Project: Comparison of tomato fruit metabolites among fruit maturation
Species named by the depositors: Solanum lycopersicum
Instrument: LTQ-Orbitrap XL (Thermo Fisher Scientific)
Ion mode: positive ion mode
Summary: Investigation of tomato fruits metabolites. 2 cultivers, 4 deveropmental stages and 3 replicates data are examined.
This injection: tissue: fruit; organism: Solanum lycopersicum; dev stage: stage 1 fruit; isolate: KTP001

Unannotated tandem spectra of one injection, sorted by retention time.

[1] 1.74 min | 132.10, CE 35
85.83|100 131.94|6

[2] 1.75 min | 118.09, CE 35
71.83|100 117.91|10

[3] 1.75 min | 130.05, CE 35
83.79|28 101.93|1 111.87|1 129.86|100

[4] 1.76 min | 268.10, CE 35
135.86|100

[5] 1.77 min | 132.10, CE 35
85.82|100 131.87|6

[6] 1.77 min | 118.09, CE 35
71.79|100 117.83|10

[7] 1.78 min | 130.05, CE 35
83.82|27 101.82|1 111.89|1 129.86|100

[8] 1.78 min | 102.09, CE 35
83.31|4 85.76|37 86.78|100

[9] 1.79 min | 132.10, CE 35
85.85|100 131.90|7

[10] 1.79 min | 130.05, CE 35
83.84|27 101.92|1 111.92|1 129.86|100

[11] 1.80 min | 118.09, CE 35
71.82|100 117.88|10

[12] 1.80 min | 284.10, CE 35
151.90|100 283.94|2

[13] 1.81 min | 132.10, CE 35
85.85|100 131.89|7

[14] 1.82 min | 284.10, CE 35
151.90|100 283.96|2

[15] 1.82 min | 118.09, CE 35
71.79|100 117.93|11

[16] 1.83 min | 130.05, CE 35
83.80|27 111.92|1 112.90|1 129.85|100

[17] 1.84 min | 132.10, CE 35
85.84|100 131.88|6

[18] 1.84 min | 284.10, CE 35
151.85|100 283.98|3

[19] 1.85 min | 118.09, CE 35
71.78|100 117.94|10

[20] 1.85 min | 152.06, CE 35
110.96|1 123.88|1 133.88|1 151.89|100

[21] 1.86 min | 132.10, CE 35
85.82|100 132.00|6

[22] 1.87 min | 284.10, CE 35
151.86|100 283.92|3

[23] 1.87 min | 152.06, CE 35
110.93|1 123.91|1 133.92|1 151.87|100

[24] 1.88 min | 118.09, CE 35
71.81|100 117.83|11

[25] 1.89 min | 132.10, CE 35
85.86|100 131.84|6

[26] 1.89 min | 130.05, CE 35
83.85|29 101.87|1 111.86|1 129.85|100

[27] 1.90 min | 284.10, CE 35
151.88|100 283.88|3

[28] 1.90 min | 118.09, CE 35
71.77|100 117.89|12

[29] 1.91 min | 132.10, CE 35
85.86|100 131.86|7

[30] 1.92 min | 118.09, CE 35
71.79|100 117.84|10
